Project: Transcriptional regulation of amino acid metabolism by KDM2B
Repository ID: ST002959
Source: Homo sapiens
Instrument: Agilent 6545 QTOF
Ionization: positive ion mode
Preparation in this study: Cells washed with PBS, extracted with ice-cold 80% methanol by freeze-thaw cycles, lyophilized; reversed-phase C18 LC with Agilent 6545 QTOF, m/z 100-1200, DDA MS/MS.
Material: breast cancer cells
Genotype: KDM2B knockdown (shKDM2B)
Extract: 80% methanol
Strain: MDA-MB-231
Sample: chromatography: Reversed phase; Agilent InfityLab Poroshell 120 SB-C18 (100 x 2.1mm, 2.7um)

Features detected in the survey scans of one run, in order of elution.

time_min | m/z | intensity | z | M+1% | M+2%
9.64 | 883.0791 | 1.4e5 | - | - | -
9.64 | 319.6021 | 1.4e5 | - | - | -
9.65 | 183.0774 | 1.3e6 | 1 | 10 | -
9.65 | 254.1012 | 1.0e6 | 1 | 12 | -
9.65 | 290.1949 | 4.0e5 | - | - | -
9.65 | 1103.8500 | 1.9e5 | - | - | -
9.65 | 228.1354 | 1.8e5 | - | - | -
9.65 | 465.3754 | 1.5e5 | - | - | -
9.66 | 282.1325 | 7.2e5 | 1 | 15 | -
9.66 | 262.1644 | 3.5e5 | 1 | 14 | -
9.66 | 213.1114 | 3.2e5 | - | - | -
9.66 | 513.2691 | 2.1e5 | - | - | -
9.66 | 195.0864 | 1.7e5 | - | - | -
9.66 | 773.9269 | 1.5e5 | 2 | 65 | -
9.66 | 237.0752 | 1.5e5 | - | - | -
9.70 | 290.5973 | 2.7e5 | 3 | 50 | -
9.70 | 218.1378 | 2.0e5 | - | - | -
9.74 | 513.1456 | 2.1e5 | 1 | 28 | -
9.75 | 643.3409 | 5.1e5 | 2 | 74 | -
9.75 | 141.0905 | 3.5e5 | - | - | -
9.75 | 360.2365 | 2.9e5 | - | - | -
9.76 | 232.1538 | 6.5e5 | 1 | 11 | -
9.76 | 169.0855 | 5.8e5 | - | - | -
9.76 | 113.0597 | 3.0e5 | - | - | -
9.76 | 204.1222 | 2.1e5 | - | - | -
9.76 | 644.8270 | 1.9e5 | 2 | 95 | -
9.77 | 236.1849 | 1.3e6 | 1 | 13 | -
9.78 | 101.0599 | 1.2e6 | - | - | -
9.78 | 357.2350 | 7.6e5 | 2 | 34 | -
9.78 | 208.1536 | 7.3e5 | - | - | -
9.78 | 125.0959 | 5.1e5 | - | - | -
9.78 | 258.1694 | 4.1e5 | - | - | -
9.78 | 131.1065 | 3.3e5 | - | - | -
9.78 | 246.2059 | 2.3e5 | - | - | -
9.78 | 93.0702 | 2.0e5 | - | - | -
9.78 | 696.4371 | 1.7e5 | 1 | 37 | -
9.79 | 479.2858 | 1.0e6 | 1 | 25 | -
9.79 | 151.1115 | 4.8e5 | - | - | -
9.79 | 303.2271 | 3.0e5 | - | - | -
9.79 | 288.1950 | 2.5e5 | - | - | -
9.79 | 153.1271 | 2.3e5 | - | - | -
9.81 | 550.3218 | 2.6e5 | 1 | 32 | -
9.81 | 404.2638 | 2.4e5 | - | - | -
9.81 | 565.7419 | 1.9e5 | 2 | 68 | -
9.81 | 111.0804 | 1.8e5 | - | - | -
9.82 | 309.2279 | 6.2e5 | 1 | 13 | -
9.82 | 256.1533 | 1.8e5 | - | - | -
9.83 | 893.4766 | 6.2e5 | 2 | 85 | -
9.83 | 358.2690 | 2.6e5 | - | - | -
9.83 | 211.0962 | 2.0e5 | - | - | -
9.85 | 174.1846 | 6.1e5 | - | - | -
9.85 | 197.1168 | 1.5e5 | - | - | -
9.86 | 399.2461 | 2.4e5 | 2 | 32 | -
9.88 | 260.1849 | 6.8e5 | 1 | 13 | -
9.88 | 376.2321 | 4.3e5 | - | - | -
9.88 | 215.1273 | 4.1e5 | - | - | -
9.88 | 348.2012 | 2.1e5 | 1 | 19 | -
9.89 | 555.2864 | 3.6e5 | 1 | 26 | -
9.89 | 229.1430 | 2.3e5 | - | - | -
9.90 | 172.1519 | 6.1e5 | - | - | -
9.90 | 276.1797 | 3.8e5 | 1 | 14 | -
9.90 | 195.1010 | 2.1e5 | - | - | -
9.91 | 248.1483 | 2.8e5 | - | - | -
9.91 | 485.3077 | 1.8e5 | 3 | 78 | -
9.92 | 217.1428 | 8.2e5 | - | - | -
9.92 | 189.1115 | 4.9e5 | - | - | -
9.92 | 377.0440 | 4.0e5 | 1 | 20 | -
9.92 | 203.1272 | 4.0e5 | - | - | -
9.92 | 123.0803 | 3.3e5 | - | - | -
9.92 | 234.1694 | 1.6e5 | - | - | -
9.92 | 486.0057 | 1.5e5 | 1 | 31 | -
9.94 | 400.1199 | 7.3e5 | 1 | 25 | -
9.95 | 296.0830 | 3.8e5 | - | - | -
9.96 | 518.2599 | 7.8e5 | 2 | 64 | -
9.96 | 243.0867 | 3.5e5 | - | - | -
9.97 | 290.1586 | 2.9e5 | 1 | 15 | -
9.98 | 868.1380 | 1.9e5 | 3 | 110 | -
10.01 | 379.2477 | 5.2e5 | 2 | 35 | -
10.01 | 136.0213 | 2.5e5 | - | - | -
10.01 | 404.2274 | 1.4e5 | - | - | -
10.03 | 191.1536 | 2.1e5 | - | - | -
10.04 | 657.3818 | 2.1e5 | 2 | 89 | -
10.05 | 552.2891 | 7.8e5 | 3 | 95 | -
10.05 | 827.9299 | 2.0e5 | 2 | 87 | -
10.06 | 230.1746 | 3.2e5 | 1 | 21 | -
10.06 | 421.2582 | 1.8e5 | 2 | 39 | -
10.08 | 169.0854 | 2.7e5 | - | - | -
10.08 | 195.1376 | 2.5e5 | - | - | -
10.08 | 258.2058 | 2.2e5 | - | - | -
10.08 | 213.1479 | 2.0e5 | - | - | -
10.08 | 858.1038 | 1.7e5 | 3 | 144 | -
10.08 | 388.2324 | 1.5e5 | - | - | -
10.08 | 358.2217 | 1.5e5 | - | - | -
10.09 | 83.0859 | 3.7e5 | - | - | -
10.11 | 190.1431 | 3.2e5 | - | - | -
10.11 | 123.0551 | 3.2e5 | - | - | -
10.12 | 278.1589 | 1.4e5 | - | - | -
10.13 | 234.2055 | 2.4e5 | - | - | -
10.15 | 101.0963 | 4.5e5 | - | - | -
10.15 | 510.0438 | 1.6e5 | 1 | 22 | -
10.16 | 478.1062 | 3.1e5 | 1 | 23 | -
10.16 | 297.0894 | 1.5e5 | - | - | -
10.18 | 452.2020 | 1.7e5 | - | - | -
10.19 | 334.2211 | 5.1e5 | 1 | 19 | -
10.19 | 306.1902 | 3.0e5 | 1 | 15 | -
10.19 | 290.1949 | 2.2e5 | - | - | -
10.19 | 808.4374 | 2.0e5 | 3 | 122 | -
10.19 | 227.1272 | 2.0e5 | - | - | -
10.19 | 606.5814 | 1.9e5 | 2 | 67 | -
10.19 | 145.0645 | 1.9e5 | - | - | -
10.19 | 450.1683 | 1.6e5 | - | - | -
10.19 | 416.1540 | 1.5e5 | - | - | -
10.19 | 180.1015 | 1.5e5 | - | - | -
10.19 | 139.0750 | 1.4e5 | - | - | -
10.20 | 262.1644 | 3.4e5 | 1 | 13 | -
10.22 | 401.2607 | 3.7e5 | 2 | 39 | -
10.22 | 316.2113 | 1.7e5 | - | - | -
10.22 | 300.1795 | 1.6e5 | - | - | -
10.23 | 304.2111 | 3.9e5 | 1 | 14 | -
10.23 | 374.2164 | 2.0e5 | - | - | -
10.23 | 208.1328 | 1.5e5 | - | - | -
10.24 | 903.4482 | 2.1e5 | 2 | 90 | -
10.24 | 145.9895 | 2.0e5 | - | - | -
10.24 | 249.1509 | 1.9e5 | - | - | -
10.24 | 251.0459 | 1.5e5 | - | - | -
10.25 | 402.2479 | 2.1e5 | - | - | -
10.26 | 425.7841 | 4.3e5 | 2 | 55 | -
10.26 | 229.1902 | 2.1e5 | - | - | -
10.28 | 145.1220 | 1.4e5 | - | - | -
10.30 | 126.1276 | 2.6e5 | - | - | -
10.30 | 340.2585 | 1.7e5 | 2 | 52 | -
10.30 | 129.1270 | 1.6e5 | - | - | -
10.31 | 111.1167 | 8.9e5 | - | - | -
10.31 | 143.1425 | 1.9e5 | - | - | -
10.31 | 316.2259 | 1.4e5 | - | - | -
10.32 | 362.2160 | 4.8e5 | 1 | 19 | -
10.32 | 214.1907 | 2.7e5 | - | - | -
10.33 | 200.1832 | 2.3e5 | - | - | -
10.35 | 334.1849 | 3.7e5 | 1 | 19 | -
10.35 | 632.3572 | 2.3e5 | 2 | 48 | -
10.35 | 632.1073 | 1.9e5 | 2 | 104 | -
10.39 | 722.0219 | 1.5e5 | 3 | 103 | -
10.39 | 458.2962 | 1.5e5 | - | - | -
10.40 | 423.2745 | 2.8e5 | 2 | 39 | -
10.40 | 420.2577 | 2.8e5 | 1 | 24 | -
10.40 | 189.1115 | 1.7e5 | - | - | -
10.40 | 203.1273 | 1.7e5 | - | - | -
10.43 | 392.2270 | 2.5e5 | - | - | -
10.44 | 456.1242 | 9.6e5 | 1 | 23 | 7
10.44 | 177.1480 | 2.5e5 | - | - | -
10.45 | 783.4065 | 3.8e5 | 3 | 145 | -
10.46 | 136.0615 | 1.8e5 | - | - | -
10.46 | 258.1697 | 1.7e5 | - | - | -
10.47 | 264.1434 | 2.7e5 | - | - | -
10.49 | 271.2375 | 2.0e5 | - | - | -
10.49 | 304.1746 | 1.9e5 | - | - | -
10.49 | 285.2159 | 1.6e5 | - | - | -
10.51 | 394.2063 | 3.1e5 | 1 | 16 | -
10.51 | 233.1644 | 1.6e5 | - | - | -
10.51 | 632.8499 | 1.4e5 | 2 | 70 | -
10.53 | 227.1745 | 2.6e5 | - | - | -
10.53 | 316.2114 | 2.0e5 | - | - | -
10.56 | 203.1206 | 2.0e5 | - | - | -
10.56 | 274.2006 | 1.5e5 | - | - | -
10.57 | 217.1361 | 2.3e5 | - | - | -
10.57 | 798.3935 | 1.4e5 | 2 | 77 | -
10.58 | 172.9763 | 6.2e5 | - | - | -
10.58 | 334.2211 | 2.0e5 | 1 | 17 | -
10.58 | 195.1376 | 1.5e5 | - | - | -
10.59 | 143.1064 | 1.6e5 | - | - | -
10.60 | 260.1849 | 3.3e5 | - | - | -
10.62 | 445.2870 | 2.4e5 | 2 | 39 | -
10.63 | 304.2111 | 3.2e5 | - | - | -
10.63 | 330.2267 | 1.9e5 | 1 | 18 | -
10.64 | 448.2896 | 2.1e5 | 2 | 49 | -
10.65 | 287.2322 | 5.0e5 | - | - | -
10.66 | 242.1743 | 7.7e5 | 1 | 15 | -
10.66 | 139.0750 | 1.8e5 | - | - | -
10.66 | 513.1460 | 1.5e5 | 1 | 31 | -
10.67 | 177.1480 | 2.2e5 | - | - | -
10.69 | 774.4013 | 2.3e5 | - | - | -
10.69 | 928.8787 | 1.4e5 | - | - | -
10.70 | 197.1280 | 2.1e5 | - | - | -
10.71 | 774.2328 | 2.3e5 | - | - | -
10.71 | 682.3293 | 1.9e5 | 2 | 85 | -
10.72 | 494.2232 | 2.5e5 | 1 | 26 | -
10.72 | 774.0678 | 1.7e5 | - | - | -
10.72 | 889.4874 | 1.4e5 | 3 | 80 | -
10.73 | 882.9355 | 3.1e5 | 2 | 105 | -
10.73 | 205.1328 | 1.7e5 | - | - | -
10.74 | 261.2160 | 1.2e6 | - | - | -
10.74 | 198.1484 | 1.0e6 | - | - | -
10.74 | 230.1746 | 3.3e5 | - | - | -
10.76 | 183.1485 | 4.7e5 | 1 | 10 | -
10.77 | 456.1242 | 1.2e6 | 1 | 19 | 8
10.77 | 172.9763 | 5.8e5 | - | - | -
10.77 | 160.0051 | 5.6e5 | - | - | -
10.77 | 467.2996 | 2.0e5 | 2 | 55 | -
10.77 | 285.2159 | 1.8e5 | - | - | -
10.78 | 277.1278 | 9.6e5 | 1 | 14 | -
10.78 | 294.1536 | 6.4e5 | 1 | 11 | -
10.79 | 737.8781 | 2.6e5 | 2 | 87 | -
10.79 | 334.1849 | 2.2e5 | - | - | -
10.80 | 350.2160 | 4.6e5 | 1 | 19 | -
10.80 | 666.8772 | 2.3e5 | 2 | 80 | -
10.80 | 396.8004 | 1.5e5 | 2 | 51 | -
10.82 | 158.1535 | 1.7e5 | - | - | -
10.83 | 255.1694 | 3.0e5 | 1 | 18 | -
10.86 | 472.2304 | 4.1e5 | 2 | 48 | -
10.86 | 690.8833 | 2.6e5 | 2 | 43 | -
10.86 | 691.1333 | 2.4e5 | - | - | -
10.87 | 147.1376 | 3.4e5 | - | - | -
10.87 | 690.6306 | 1.7e5 | - | - | -
10.91 | 778.4444 | 4.1e5 | 2 | 90 | -
10.91 | 200.1638 | 3.3e5 | - | - | -
10.91 | 185.1530 | 2.8e5 | - | - | -
10.92 | 819.4824 | 2.0e5 | 2 | 86 | -
10.92 | 489.3131 | 2.0e5 | 2 | 50 | -
10.92 | 153.1271 | 1.9e5 | - | - | -
10.93 | 478.1062 | 5.8e5 | 1 | 22 | 9
10.93 | 297.0894 | 4.6e5 | 1 | 16 | -
10.93 | 510.0446 | 2.8e5 | 1 | 25 | 19
10.93 | 501.1814 | 2.1e5 | - | - | -
10.93 | 372.2398 | 1.9e5 | - | - | -
10.93 | 173.1168 | 1.5e5 | - | - | -
10.94 | 472.1199 | 3.7e5 | 1 | 26 | -
10.94 | 824.7532 | 3.2e5 | 3 | 87 | -
10.94 | 864.4866 | 3.0e5 | 2 | 92 | -
10.94 | 989.7037 | 2.9e5 | - | - | -
10.94 | 989.5024 | 2.8e5 | 1 | 28 | -
10.94 | 989.9050 | 1.7e5 | - | - | -
10.96 | 219.0466 | 1.3e6 | 1 | 13 | 5
10.96 | 335.1051 | 1.0e6 | 1 | 17 | -
10.96 | 160.0422 | 8.4e5 | - | - | -
10.96 | 380.1626 | 7.1e5 | 1 | 21 | -
10.96 | 824.5860 | 2.9e5 | 3 | 134 | -
10.96 | 352.1320 | 2.5e5 | 1 | 21 | -
10.97 | 264.1047 | 1.0e6 | 1 | 18 | 6
10.97 | 251.0729 | 1.5e5 | - | - | -
10.97 | 989.3042 | 1.5e5 | 1 | 53 | -
10.97 | 211.1324 | 1.5e5 | - | - | -
10.98 | 340.2219 | 4.2e5 | 2 | 34 | -
10.98 | 425.1369 | 2.1e5 | - | - | -
10.98 | 404.2638 | 1.9e5 | - | - | -
10.99 | 679.4363 | 1.3e6 | 1 | 35 | 10
11.00 | 823.4347 | 2.1e5 | 1 | 64 | -
11.00 | 309.2263 | 1.9e5 | - | - | -
11.01 | 326.2530 | 1.8e5 | - | - | -
11.01 | 364.2315 | 1.5e5 | - | - | -
11.04 | 220.1538 | 3.2e5 | - | - | -
11.04 | 191.1536 | 2.2e5 | - | - | -
11.04 | 798.7460 | 2.0e5 | 2 | 49 | -
11.04 | 958.2934 | 1.4e5 | - | - | -
11.05 | 231.1581 | 1.7e5 | - | - | -
11.05 | 258.1694 | 1.4e5 | - | - | -
11.06 | 117.0910 | 1.1e6 | - | - | -
11.06 | 663.8588 | 9.2e5 | 2 | 48 | -
11.06 | 884.4736 | 8.6e5 | 3 | 140 | -
11.06 | 663.6091 | 7.5e5 | 2 | 93 | -
11.06 | 233.1162 | 3.3e5 | - | - | -
11.06 | 185.1530 | 3.3e5 | - | - | -
11.06 | 127.0387 | 1.8e5 | - | - | -
11.07 | 227.1273 | 4.1e5 | 1 | 16 | -
11.09 | 202.1797 | 5.9e5 | - | - | -
11.09 | 247.2368 | 1.5e5 | - | - | -
11.10 | 299.2317 | 3.8e5 | - | - | -
11.10 | 425.1368 | 2.5e5 | 1 | 20 | -
11.11 | 91.0564 | 2.8e5 | - | - | -
11.11 | 167.0223 | 2.7e5 | - | - | -
11.12 | 274.2005 | 5.6e5 | 1 | 12 | -
11.12 | 243.1585 | 3.0e5 | - | - | -
11.12 | 229.1430 | 2.9e5 | - | - | -
11.12 | 246.1693 | 2.0e5 | - | - | -
11.13 | 218.1202 | 2.5e5 | - | - | -
11.13 | 508.2642 | 1.8e5 | - | - | -
11.16 | 730.0791 | 5.6e5 | 3 | 112 | -
11.16 | 91.0392 | 2.6e5 | - | - | -
11.16 | 867.4204 | 1.5e5 | 1 | 82 | -
11.17 | 867.9195 | 2.9e5 | - | - | -
11.17 | 867.6715 | 2.8e5 | 2 | 76 | -
11.17 | 292.1742 | 1.9e5 | - | - | -
11.18 | 255.1695 | 1.2e6 | 1 | 14 | -
11.18 | 158.1535 | 2.0e5 | - | - | -
11.19 | 204.1223 | 6.4e5 | - | - | -
11.19 | 113.0596 | 5.1e5 | - | - | -
11.20 | 196.1327 | 5.3e5 | - | - | -
11.21 | 220.1539 | 1.1e6 | 1 | 10 | -
11.21 | 217.1428 | 3.3e5 | - | - | -
11.21 | 416.2659 | 2.3e5 | 1 | 19 | -
11.21 | 224.1640 | 2.0e5 | - | - | -
11.23 | 231.1582 | 7.6e5 | - | - | -
11.23 | 260.1849 | 7.3e5 | 1 | 10 | -
11.23 | 203.1273 | 3.7e5 | - | - | -
11.23 | 463.2066 | 2.9e5 | 1 | 29 | -
11.24 | 137.0957 | 2.4e5 | - | - | -
11.25 | 276.2162 | 1.8e5 | - | - | -
11.25 | 183.1009 | 1.7e5 | - | - | -
11.26 | 295.0960 | 2.7e5 | 1 | 16 | -
11.27 | 849.2669 | 3.2e5 | 2 | 60 | -
11.27 | 849.6016 | 1.9e5 | - | - | -
11.27 | 849.0986 | 1.6e5 | 3 | 136 | -
11.27 | 1018.9182 | 1.5e5 | - | - | -
11.27 | 1019.1190 | 1.5e5 | - | - | -
11.28 | 153.0908 | 1.5e5 | - | - | -
11.30 | 699.8836 | 8.3e5 | 2 | 71 | -
11.31 | 365.2541 | 1.8e5 | - | - | -
11.32 | 235.1686 | 2.1e5 | - | - | -
11.34 | 183.1486 | 6.5e5 | 1 | 11 | -
11.34 | 276.1797 | 5.1e5 | 1 | 13 | -
11.34 | 255.1581 | 1.9e5 | - | - | -
11.34 | 241.1429 | 1.6e5 | - | - | -
11.34 | 998.2843 | 1.5e5 | - | - | -
11.35 | 798.8278 | 1.6e5 | - | - | -
11.37 | 367.1316 | 1.2e6 | 1 | 17 | 4
11.37 | 333.2140 | 1.6e5 | - | - | -
11.39 | 235.1432 | 4.8e5 | - | - | -
11.39 | 136.0213 | 2.3e5 | - | - | -
11.39 | 816.0334 | 1.8e5 | - | - | -
11.40 | 1020.0419 | 4.4e5 | 1 | 14 | -
11.40 | 1019.7903 | 3.3e5 | 2 | 100 | -
11.40 | 816.4363 | 2.3e5 | - | - | -
11.41 | 243.2062 | 9.3e5 | 1 | 13 | -
11.41 | 169.1220 | 4.4e5 | - | - | -
11.41 | 420.3186 | 2.8e5 | - | - | -
11.41 | 1020.5430 | 2.4e5 | - | - | -
11.41 | 390.2478 | 1.8e5 | - | - | -
11.41 | 130.9874 | 1.6e5 | - | - | -
11.42 | 206.2110 | 3.9e5 | - | - | -
11.42 | 816.2340 | 2.4e5 | - | - | -
11.42 | 819.2465 | 1.9e5 | - | - | -
11.42 | 816.6359 | 1.9e5 | - | - | -
11.42 | 909.8276 | 1.5e5 | 3 | 141 | -
11.44 | 143.1427 | 1.2e6 | - | - | -
11.44 | 105.0912 | 7.5e5 | - | - | -
11.44 | 910.0530 | 1.8e5 | - | - | -
11.44 | 316.2113 | 1.5e5 | - | - | -
11.44 | 237.1479 | 1.5e5 | - | - | -
11.45 | 163.1114 | 4.1e5 | 1 | 15 | -
11.45 | 259.2372 | 2.8e5 | - | - | -
11.45 | 268.2012 | 2.8e5 | - | - | -
11.45 | 744.9526 | 2.4e5 | - | - | -
11.45 | 959.6758 | 2.1e5 | - | - | -
11.45 | 460.2918 | 2.0e5 | 1 | 27 | -
11.45 | 362.7505 | 1.8e5 | 2 | 60 | -
11.46 | 214.0889 | 1.2e6 | 1 | 12 | -
11.46 | 818.9445 | 2.5e5 | - | - | -
11.46 | 351.2124 | 2.4e5 | 2 | 41 | -
11.46 | 959.8731 | 2.1e5 | - | - | -
11.46 | 959.4737 | 1.7e5 | - | - | -
11.46 | 960.0777 | 1.6e5 | - | - | -
11.46 | 809.0749 | 1.5e5 | 2 | 63 | -
11.47 | 910.2666 | 4.0e5 | - | - | -
11.47 | 877.4801 | 2.3e5 | - | - | -
11.47 | 910.7676 | 2.1e5 | - | - | -
11.47 | 744.5870 | 2.0e5 | - | - | -
11.47 | 877.2290 | 2.0e5 | 2 | 66 | -
11.48 | 910.5193 | 2.0e5 | 2 | 68 | -
11.48 | 728.6147 | 1.9e5 | - | - | -
11.48 | 728.4137 | 1.8e5 | - | - | -
11.48 | 728.8166 | 1.7e5 | - | - | -
11.48 | 369.0777 | 1.5e5 | - | - | -
11.50 | 226.1793 | 1.5e5 | - | - | -
11.52 | 383.1797 | 3.7e5 | 1 | 19 | -
11.52 | 428.2385 | 2.7e5 | 1 | 22 | -
11.52 | 400.2069 | 2.3e5 | 1 | 17 | -
11.52 | 744.6787 | 2.1e5 | - | - | -
11.52 | 569.9803 | 2.0e5 | 3 | 122 | -
11.52 | 819.1456 | 1.6e5 | - | - | -
11.52 | 177.1382 | 1.4e5 | - | - | -
11.53 | 645.3714 | 1.2e6 | 2 | 65 | -
11.53 | 288.2159 | 2.1e5 | - | - | -
11.54 | 155.1064 | 1.1e6 | 1 | 9 | -
11.54 | 845.9647 | 3.1e5 | - | - | -
11.54 | 769.1499 | 3.0e5 | - | - | -
11.54 | 165.0908 | 2.9e5 | - | - | -
11.54 | 846.1654 | 2.4e5 | - | - | -
11.57 | 846.0657 | 3.1e5 | - | - | -
11.57 | 705.3064 | 1.9e5 | - | - | -
11.58 | 769.3317 | 3.3e5 | - | - | -
11.58 | 845.7633 | 1.8e5 | - | - | -
11.58 | 1052.5504 | 1.5e5 | 2 | 107 | -
11.59 | 153.1271 | 1.6e5 | - | - | -
11.60 | 231.1581 | 3.5e5 | - | - | -
11.60 | 276.2162 | 1.8e5 | - | - | -
11.61 | 183.1486 | 7.1e5 | 1 | 12 | -
11.61 | 846.2654 | 2.0e5 | - | - | -
11.61 | 1052.8025 | 2.0e5 | - | - | -
11.61 | 842.4425 | 1.9e5 | - | - | -
11.61 | 131.0102 | 1.5e5 | - | - | -
11.61 | 842.6431 | 1.5e5 | - | - | -
11.62 | 769.5136 | 1.5e5 | - | - | -
11.64 | 939.8480 | 1.8e5 | - | - | -
11.67 | 211.1798 | 2.3e5 | - | - | -
11.67 | 288.1950 | 1.9e5 | - | - | -
11.67 | 769.3318 | 1.9e5 | - | - | -
11.67 | 504.3192 | 1.8e5 | 1 | 26 | -
11.68 | 239.1268 | 1.5e5 | - | - | -
11.68 | 355.2011 | 1.4e5 | - | - | -
11.69 | 217.1428 | 4.9e5 | - | - | -
11.69 | 203.1272 | 3.7e5 | - | - | -
